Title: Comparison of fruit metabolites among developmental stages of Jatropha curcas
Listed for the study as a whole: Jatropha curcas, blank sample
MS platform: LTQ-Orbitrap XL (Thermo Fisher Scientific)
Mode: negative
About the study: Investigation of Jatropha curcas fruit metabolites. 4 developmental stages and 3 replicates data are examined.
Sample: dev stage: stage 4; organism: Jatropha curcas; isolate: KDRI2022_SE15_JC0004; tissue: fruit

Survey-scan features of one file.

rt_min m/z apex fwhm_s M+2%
6.30 662.214 1.9e5 7 -
6.30 461.114 1.8e5 10 -
6.30 517.162 1.4e5 13 -
6.30 625.182 1.3e5 7 -
6.30 635.107 1.2e5 8 -
6.30 128.960 9.8e4 15 -
6.30 859.277 9.1e4 8 -
6.30 354.140 9.0e4 7 -
6.30 419.104 8.0e4 10 -
6.30 642.164 7.9e4 8 -
6.32 301.077 6.2e5 10 -
6.32 549.130 4.5e5 7 -
6.32 338.109 2.8e5 7 -
6.32 559.054 1.9e5 7 -
6.32 683.188 1.4e5 7 -
6.32 919.314 1.4e5 8 -
6.32 924.259 1.4e5 12 -
6.32 401.093 1.4e5 16 -
6.32 339.033 1.2e5 7 -
6.32 751.214 1.1e5 8 -
6.32 603.117 1.1e5 10 -
6.32 697.203 1.1e5 10 -
6.32 587.086 9.3e4 10 -
6.32 313.041 9.2e4 7 -
6.32 659.393 9.1e4 13 -
6.32 505.036 9.0e4 12 -
6.32 707.128 7.3e4 10 -
6.35 886.303 5.7e5 10 10
6.35 167.056 4.0e5 13 -
6.35 348.102 3.9e5 30 -
6.35 605.096 3.8e5 5 -
6.35 309.023 3.5e5 10 -
6.35 439.076 3.2e5 8 -
6.35 549.166 3.2e5 18 -
6.35 595.172 2.7e5 7 -
6.35 471.075 2.4e5 8 -
6.35 561.106 1.9e5 7 -
6.35 991.298 1.3e5 10 -
6.35 357.067 1.3e5 12 -
6.35 551.146 1.3e5 18 -
6.35 813.251 1.2e5 10 -
6.35 649.183 1.1e5 8 -
6.35 484.139 9.2e4 8 -
6.35 815.231 9.0e4 7 -
6.35 601.101 7.5e4 7 -
6.35 516.193 7.3e4 10 -
6.38 781.202 7.2e5 7 -
6.38 267.072 7.0e5 10 -
6.38 136.033 6.0e5 10 -
6.38 1495.405 3.5e5 8 -
6.38 639.198 3.0e5 10 -
6.38 1143.366 3.0e5 8 -
6.38 921.293 2.2e5 8 -
6.38 299.098 2.1e5 8 -
6.38 1123.316 2.1e5 7 -
6.38 531.156 1.8e5 13 -
6.38 799.235 1.7e5 8 -
6.38 849.272 1.7e5 8 -
6.38 905.261 1.6e5 5 -
6.38 1465.432 1.5e5 5 -
6.38 1228.419 1.4e5 7 -
6.38 137.034 1.4e5 10 -
6.38 535.151 1.4e5 31 -
6.38 389.129 1.2e5 8 -
6.38 135.032 1.1e5 7 -
6.38 189.040 1.1e5 15 -
6.38 343.088 9.4e4 8 -
6.38 325.077 8.7e4 12 -
6.38 537.112 8.0e4 7 -
6.40 1061.316 6.8e5 19 -
6.40 951.303 4.9e5 8 18
6.40 1115.335 3.0e5 7 -
6.40 722.201 2.1e5 19 -
6.40 746.220 1.4e5 8 -
6.40 1403.432 1.3e5 15 -
6.40 1245.380 9.8e4 13 -
6.40 1075.331 7.6e4 8 -
6.40 1294.423 7.5e4 7 -
6.43 899.279 3.2e5 15 -
6.43 863.287 1.3e5 13 -
6.43 477.158 1.2e5 13 -
6.43 341.099 1.2e5 22 -
6.43 1416.943 9.6e4 12 -
6.43 1307.415 8.7e4 13 -
6.46 404.104 5.8e5 18 -
6.46 729.254 3.0e5 12 -
6.46 387.124 3.0e5 15 -
6.46 387.102 2.4e5 12 -
6.46 387.128 1.7e5 15 -
6.46 729.265 1.3e5 12 -
6.46 341.093 8.8e4 24 -
6.46 1478.971 8.6e4 12 -
6.46 729.170 8.3e4 8 -
6.46 387.092 7.7e4 10 -
6.46 387.084 7.7e4 14 -
6.46 477.165 7.3e4 7 -
6.49 729.184 1.3e5 10 -
6.49 729.161 9.0e4 8 -
6.49 729.302 8.2e4 7 -
6.52 387.105 4.6e5 10 -
